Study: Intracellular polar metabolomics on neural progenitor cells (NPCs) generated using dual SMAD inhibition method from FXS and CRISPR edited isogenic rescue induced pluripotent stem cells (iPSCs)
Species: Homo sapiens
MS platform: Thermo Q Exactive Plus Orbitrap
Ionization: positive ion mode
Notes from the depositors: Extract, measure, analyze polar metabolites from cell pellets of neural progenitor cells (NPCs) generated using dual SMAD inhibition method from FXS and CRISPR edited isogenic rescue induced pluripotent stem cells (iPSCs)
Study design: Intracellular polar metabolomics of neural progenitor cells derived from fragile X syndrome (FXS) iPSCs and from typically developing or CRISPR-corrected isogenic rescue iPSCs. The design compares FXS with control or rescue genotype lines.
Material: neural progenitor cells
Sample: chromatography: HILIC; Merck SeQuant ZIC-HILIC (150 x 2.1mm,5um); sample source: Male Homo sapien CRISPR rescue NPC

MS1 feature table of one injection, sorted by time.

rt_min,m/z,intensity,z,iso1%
7.50,236.150,2.2e5,-,-
7.50,304.096,1.2e5,-,-
7.50,447.171,7.1e4,-,-
7.50,355.233,6.6e4,-,-
7.52,183.086,4.7e5,-,-
7.52,282.118,4.1e5,1,29
7.52,264.107,3.0e5,-,-
7.52,182.048,2.2e5,-,-
7.52,304.086,1.8e5,-,-
7.52,287.059,1.7e5,-,-
7.52,379.127,1.1e5,-,-
7.52,150.112,5.3e4,-,-
7.55,322.106,3.4e5,-,-
7.55,202.071,1.2e5,-,-
7.55,160.076,7.6e4,-,-
7.55,246.097,6.2e4,-,-
7.55,283.175,5.2e4,-,-
7.57,129.055,3.5e5,-,-
7.57,165.076,3.1e5,-,-
7.57,156.065,3.0e5,-,-
7.57,147.065,2.0e5,-,-
7.57,204.123,1.5e5,-,-
7.57,241.101,9.5e4,-,-
7.60,91.055,3.3e5,-,-
7.60,83.050,1.4e5,-,-
7.60,119.049,1.3e5,-,-
7.60,607.060,8.3e4,-,-
7.62,179.040,6.5e5,-,-
7.62,501.053,6.2e5,-,-
7.62,177.043,6.1e5,-,-
7.62,448.050,6.0e5,-,-
7.62,336.053,5.8e5,-,-
7.62,285.046,5.1e5,-,-
7.62,709.072,4.9e5,-,-
7.62,391.053,4.1e5,-,-
7.62,342.044,3.8e5,-,-
7.62,283.049,3.5e5,-,-
7.62,503.050,2.8e5,-,-
7.62,450.047,2.5e5,-,-
7.62,495.062,2.4e5,-,-
7.62,395.047,2.1e5,-,-
7.62,389.056,1.9e5,-,-
7.62,158.981,1.5e5,-,-
7.62,552.059,1.4e5,-,-
7.62,605.062,1.2e5,-,-
7.62,344.041,1.1e5,-,-
7.62,554.057,1.0e5,-,-
7.62,721.054,1.0e5,-,-
7.62,505.048,1.0e5,-,-
7.62,550.062,8.1e4,-,-
7.62,230.046,7.0e4,-,-
7.62,662.060,6.8e4,-,-
7.62,82.066,6.5e4,-,-
7.62,150.102,6.1e4,-,-
7.64,497.059,6.1e5,-,-
7.64,717.060,5.4e5,-,-
7.64,287.044,3.7e5,-,-
7.64,393.050,3.4e5,-,-
7.64,442.059,3.1e5,-,-
7.64,719.057,2.6e5,-,-
7.64,181.037,2.0e5,-,-
7.64,707.075,1.3e5,-,-
7.64,289.040,1.2e5,-,-
7.64,200.007,1.0e5,-,-
7.64,658.066,7.9e4,-,-
7.64,660.062,7.8e4,-,-
7.64,603.065,7.2e4,-,-
7.67,401.158,6.0e5,1,16
7.67,114.055,5.5e5,-,-
7.67,132.065,5.2e5,-,-
7.67,137.046,4.9e5,-,-
7.67,96.045,4.0e5,-,-
7.67,160.060,2.9e5,-,-
7.67,142.050,2.6e5,-,-
7.67,346.124,2.5e5,-,-
7.67,157.061,1.0e5,-,-
7.67,360.139,9.8e4,-,-
7.67,347.094,9.4e4,-,-
7.67,154.050,9.4e4,-,-
7.67,270.109,8.5e4,-,-
7.67,232.043,6.9e4,-,-
7.69,292.102,6.4e5,-,-
7.69,156.984,4.2e5,-,-
7.69,180.086,2.9e5,-,-
7.69,198.010,2.3e5,-,-
7.69,302.071,1.6e5,-,-
7.69,85.029,1.6e5,-,-
7.69,97.029,1.4e5,-,-
7.69,183.076,9.9e4,-,-
7.69,303.064,9.5e4,-,-
7.69,215.102,9.5e4,-,-
7.72,362.101,5.5e5,-,-
7.72,239.139,5.4e5,1,11
7.72,191.102,3.5e5,-,-
7.72,213.094,2.0e5,-,-
7.72,318.129,2.0e5,-,-
7.72,141.066,1.4e5,-,-
7.72,220.118,1.4e5,-,-
7.72,290.134,1.3e5,-,-
7.72,148.060,1.0e5,-,-
7.72,252.107,1.0e5,-,-
7.72,314.084,8.2e4,-,-
7.72,268.119,7.3e4,-,-
7.72,145.049,6.1e4,-,-
7.74,349.117,2.7e5,-,-
7.74,234.097,2.6e5,-,-
7.74,148.043,2.5e5,-,-
7.74,174.087,2.3e5,-,-
7.74,286.139,2.2e5,-,-
7.74,198.080,2.2e5,-,-
7.74,137.059,2.0e5,-,-
7.74,139.050,2.0e5,-,-
7.74,269.100,1.9e5,-,-
7.74,201.160,1.9e5,-,-
7.74,185.092,1.8e5,-,-
7.74,152.057,1.6e5,-,-
7.74,164.092,1.6e5,-,-
7.74,277.061,1.5e5,-,-
7.74,348.070,1.3e5,-,-
7.74,165.139,1.3e5,-,-
7.74,216.086,1.2e5,-,-
7.74,177.069,1.0e5,-,-
7.74,196.072,1.0e5,-,-
7.74,248.113,9.5e4,-,-
7.74,118.065,9.0e4,-,-
7.74,228.134,8.8e4,-,-
7.74,105.074,8.6e4,-,-
7.74,233.149,7.9e4,-,-
7.76,263.074,3.7e5,-,-
7.76,332.095,3.5e5,-,-
7.76,328.113,2.8e5,-,-
7.76,592.299,2.6e5,2,69
7.76,316.189,1.8e5,-,-
7.76,284.196,1.6e5,-,-
7.76,222.097,1.6e5,-,-
7.76,159.076,1.3e5,-,-
7.76,424.075,1.2e5,-,-
7.76,428.275,1.0e5,-,-
7.76,246.181,1.0e5,-,-
7.76,223.107,9.8e4,-,-
7.76,252.048,9.8e4,-,-
7.76,299.174,9.8e4,-,-
7.76,315.205,6.5e4,-,-
7.76,184.060,6.4e4,-,-
7.79,154.134,6.1e5,-,-
7.79,217.061,5.6e5,-,-
7.79,194.085,3.6e5,-,-
7.79,101.108,2.6e5,-,-
7.79,180.138,2.2e5,-,-
7.79,255.154,2.2e5,-,-
7.79,233.035,1.9e5,-,-
7.79,167.118,1.8e5,-,-
7.79,164.029,1.7e5,-,-
7.79,245.059,1.6e5,-,-
7.79,267.154,1.6e5,-,-
7.79,170.081,1.3e5,-,-
7.79,251.054,8.6e4,-,-
7.81,147.112,7.0e5,-,-
7.81,162.076,6.8e5,-,-
7.81,197.128,4.6e5,-,-
7.81,170.129,4.2e5,-,-
7.81,144.065,4.0e5,-,-
7.81,184.097,3.9e5,-,-
7.81,139.086,3.2e5,-,-
7.81,192.113,3.0e5,-,-
7.81,228.086,2.5e5,-,-
7.81,130.123,2.3e5,-,-
7.81,156.069,1.9e5,-,-
7.81,118.091,1.6e5,-,-
7.81,179.154,1.6e5,-,-
7.81,198.076,1.6e5,-,-
7.81,180.113,1.4e5,-,-
7.81,123.092,1.3e5,-,-
7.81,151.061,1.3e5,-,-
7.81,222.123,1.3e5,-,-
7.81,108.045,1.0e5,-,-
7.81,388.228,9.9e4,-,-
7.81,204.113,9.0e4,-,-
7.81,183.160,8.9e4,-,-
7.81,225.123,8.2e4,-,-
7.81,114.078,7.8e4,-,-
7.83,401.214,2.8e5,-,-
7.83,406.131,2.8e5,-,-
7.83,219.134,2.0e5,-,-
7.83,198.043,1.7e5,-,-
7.83,381.137,1.6e5,-,-
7.83,118.082,1.3e5,-,-
7.83,416.373,1.1e5,-,-
7.83,161.092,9.2e4,-,-
7.86,666.131,6.9e5,1,29
7.86,157.074,5.4e5,-,-
7.86,93.045,5.1e5,-,-
7.86,85.076,3.8e5,-,-
7.86,375.198,2.6e5,-,-
7.86,273.108,2.2e5,-,-
7.86,120.102,1.6e5,-,-
7.86,193.133,1.5e5,-,-
7.86,146.129,1.5e5,-,-
7.86,378.177,1.5e5,-,-
7.86,239.160,1.4e5,-,-
